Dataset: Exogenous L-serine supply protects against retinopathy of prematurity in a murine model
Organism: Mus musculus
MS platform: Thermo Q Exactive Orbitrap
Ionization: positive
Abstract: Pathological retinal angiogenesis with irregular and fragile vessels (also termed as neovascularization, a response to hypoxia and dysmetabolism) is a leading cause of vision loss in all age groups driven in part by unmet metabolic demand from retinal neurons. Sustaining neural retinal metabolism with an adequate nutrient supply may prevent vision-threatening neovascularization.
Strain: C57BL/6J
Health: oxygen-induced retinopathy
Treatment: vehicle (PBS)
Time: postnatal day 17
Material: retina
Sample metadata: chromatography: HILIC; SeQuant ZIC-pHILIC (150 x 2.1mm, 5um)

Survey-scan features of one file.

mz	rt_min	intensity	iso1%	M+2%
167.1061	0.16	3.8e4	-	-
139.0175	0.16	3.7e4	-	-
192.8871	0.16	3.5e4	-	-
195.1219	0.16	2.5e4	-	-
237.9102	0.18	1.3e5	-	-
103.9552	0.18	1.3e5	-	-
145.0133	0.18	3.6e4	-	-
194.8853	0.22	2.5e4	-	-
536.1643	0.24	2.7e4	48	27
228.2314	0.26	3.6e4	21	-
190.0502	0.28	3.3e4	-	-
303.2156	0.30	2.3e4	-	-
224.0941	0.33	6.5e4	-	-
112.0506	0.35	1.9e5	-	-
349.0735	0.35	9.1e4	-	-
281.0474	0.35	8.6e4	-	-
189.1227	0.37	1.2e5	-	-
172.0963	0.39	3.3e4	-	-
114.1278	0.39	2.9e4	-	-
263.0368	0.44	4.3e4	-	-
145.0141	0.44	2.7e4	-	-
132.1017	0.46	5.6e4	-	-
217.1540	0.48	2.7e4	-	-
307.0265	0.50	4.9e4	-	-
194.1533	0.66	3.1e4	-	-
105.9535	0.90	5.5e4	-	-
103.9554	0.92	1.4e5	-	-
97.0763	1.01	2.5e5	-	-
112.0870	1.01	2.4e5	-	-
140.0815	1.01	2.2e5	-	-
137.0819	1.01	1.4e5	-	-
113.0710	1.01	1.2e5	-	-
87.0557	1.01	1.2e5	-	-
75.0558	1.01	1.1e5	-	-
102.0664	1.01	9.4e4	-	-
127.0864	1.01	9.3e4	-	-
128.0817	1.01	9.0e4	-	-
117.0659	1.01	8.7e4	-	-
136.0867	1.01	8.4e4	-	-
154.0970	1.01	7.7e4	-	-
151.0975	1.01	7.0e4	-	-
89.0713	1.01	5.9e4	-	-
115.0866	1.01	5.7e4	-	-
103.0868	1.01	5.4e4	-	-
116.0819	1.01	5.0e4	-	-
167.0922	1.01	4.8e4	-	-
193.1077	1.01	4.5e4	-	-
155.0922	1.01	4.5e4	-	-
179.0921	1.01	4.4e4	-	-
163.0973	1.01	4.4e4	-	-
139.0975	1.01	3.9e4	-	-
142.0972	1.01	3.7e4	-	-
138.1023	1.01	3.6e4	-	-
131.0813	1.01	3.6e4	-	-
144.0764	1.01	3.3e4	-	-
169.1078	1.01	3.3e4	-	-
99.0920	1.01	3.1e4	-	-
181.1078	1.01	3.1e4	-	-
164.0927	1.01	3.0e4	-	-
126.1024	1.01	3.0e4	-	-
91.0506	1.01	2.9e4	-	-
145.0967	1.01	2.8e4	-	-
197.1025	1.01	2.5e4	-	-
100.0872	1.01	2.5e4	-	-
148.0865	1.01	2.5e4	-	-
158.0919	1.01	2.4e4	-	-
176.0926	1.01	2.3e4	-	-
150.1021	1.01	2.3e4	-	-
103.9554	1.05	1.3e5	-	-
103.0504	1.10	2.3e4	-	-
144.9501	1.14	3.7e4	-	-
137.0819	1.25	2.5e5	-	-
140.0815	1.25	2.3e5	-	-
122.0712	1.25	2.3e5	-	-
99.0556	1.25	2.1e5	-	-
114.0663	1.25	1.8e5	-	-
84.0561	1.25	1.7e5	-	-
126.0660	1.25	1.3e5	-	-
100.0508	1.25	1.2e5	-	-
85.0765	1.25	1.2e5	-	-
95.0607	1.25	1.1e5	-	-
85.0401	1.25	1.0e5	-	-
128.0817	1.25	1.0e5	-	-
117.0659	1.25	9.4e4	-	-
138.0658	1.25	9.4e4	-	-
156.0762	1.25	8.9e4	-	-
141.0767	1.25	8.6e4	-	-
154.0969	1.25	8.5e4	-	-
155.0922	1.25	8.4e4	-	-
151.0974	1.25	8.0e4	-	-
88.0510	1.25	7.8e4	-	-
99.0668	1.25	7.7e4	-	-
111.0554	1.25	7.6e4	-	-
123.0664	1.25	7.5e4	-	-
153.0766	1.25	7.0e4	-	-
167.0922	1.25	6.7e4	-	-
142.0608	1.25	6.5e4	-	-
149.0817	1.25	6.3e4	-	-
170.0919	1.25	6.0e4	-	-
124.0504	1.25	5.2e4	-	-
108.0558	1.25	5.0e4	-	-
139.0975	1.25	4.9e4	-	-
179.0921	1.25	4.8e4	-	-
109.0762	1.25	4.7e4	-	-
96.0559	1.25	4.7e4	-	-
165.0766	1.25	4.6e4	-	-
183.0871	1.25	4.5e4	-	-
131.0813	1.25	4.4e4	-	-
127.0613	1.25	4.1e4	-	-
144.0764	1.25	4.1e4	-	-
139.0611	1.25	3.9e4	-	-
181.1077	1.25	3.8e4	-	-
194.1028	1.25	3.7e4	-	-
103.0504	1.25	3.7e4	-	-
127.0500	1.25	3.6e4	-	-
169.0716	1.25	3.6e4	-	-
129.0657	1.25	3.6e4	-	-
130.0609	1.25	3.6e4	-	-
111.0667	1.25	3.6e4	-	-
141.0655	1.25	3.5e4	-	-
142.0972	1.25	3.5e4	-	-
116.0818	1.25	3.5e4	-	-
195.0870	1.25	3.4e4	-	-
168.0761	1.25	3.3e4	-	-
197.1025	1.25	3.3e4	-	-
115.0502	1.25	3.1e4	-	-
154.0606	1.25	2.8e4	-	-
172.0711	1.25	2.8e4	-	-
157.0716	1.25	2.7e4	-	-
150.0657	1.25	2.7e4	-	-
164.0926	1.25	2.7e4	-	-
126.1024	1.25	2.6e4	-	-
184.1075	1.25	2.6e4	-	-
101.0348	1.25	2.6e4	-	-
135.0662	1.25	2.6e4	-	-
89.0350	1.25	2.5e4	-	-
133.0608	1.25	2.4e4	-	-
187.0033	1.25	2.4e4	-	-
100.0396	1.25	2.4e4	-	-
128.0453	1.25	2.3e4	-	-
143.0813	1.25	2.3e4	-	-
180.0873	1.25	2.2e4	-	-
209.1025	1.25	2.2e4	-	-
182.0919	1.25	2.2e4	-	-
145.0137	1.27	3.7e4	-	-
197.9878	1.29	1.4e5	-	-
144.9506	1.34	3.5e4	-	-
145.0130	1.41	3.7e4	-	-
105.9535	1.43	5.4e4	-	-
199.0082	1.43	4.2e4	-	-
130.9663	1.52	4.4e4	-	-
104.0708	1.61	1.6e5	-	-
103.9553	1.63	1.3e5	-	-
257.2658	1.63	5.8e4	-	-
105.9535	1.66	5.5e4	-	-
145.9851	1.68	1.7e5	-	-
97.9917	1.77	2.2e4	-	-
74.0606	1.79	2.0e5	-	-
179.0921	1.79	3.9e4	-	-
156.0763	1.79	3.6e4	-	-
167.0922	1.79	3.5e4	-	-
165.0766	1.79	3.1e4	-	-
103.9554	1.83	1.4e5	-	-
123.0916	1.83	5.7e4	-	-
105.9535	1.83	5.4e4	-	-
123.9643	1.83	4.0e4	-	-
144.9499	1.88	3.6e4	-	-
151.1226	1.90	2.9e4	-	-
147.9832	1.92	6.8e4	-	-
103.9553	1.99	1.3e5	-	-
145.0137	2.01	3.6e4	-	-
120.0111	2.05	1.3e5	-	-
121.9661	2.05	8.8e4	-	-
190.1067	2.05	7.6e4	-	-
137.0819	2.12	1.2e5	-	-
151.0975	2.12	5.4e4	-	-
167.0922	2.12	4.4e4	-	-
156.0763	2.12	3.2e4	-	-
142.0608	2.12	2.6e4	-	-
155.0923	2.12	2.5e4	-	-
126.1024	2.12	2.2e4	-	-
268.1031	2.14	2.9e4	-	-
316.9777	2.14	2.2e4	-	-
229.0495	2.16	2.1e5	-	-
391.9594	2.16	2.3e4	-	-
105.9535	2.23	5.5e4	-	-
91.0295	2.29	6.1e4	-	-
250.9869	2.29	5.0e4	-	-
239.0005	2.31	8.7e4	-	-
152.0563	2.47	3.3e4	-	-
105.9536	2.55	5.7e4	-	-
223.0446	2.58	1.4e5	-	-
267.0341	2.58	2.7e4	-	-
291.0705	2.60	1.5e5	-	-
188.0368	2.60	1.3e5	-	-
249.0238	2.60	6.0e4	-	-
166.0205	2.60	2.3e4	-	-
766.5567	2.62	1.6e5	42	-
339.2884	2.62	1.0e5	22	-
603.5336	2.62	7.4e4	48	-
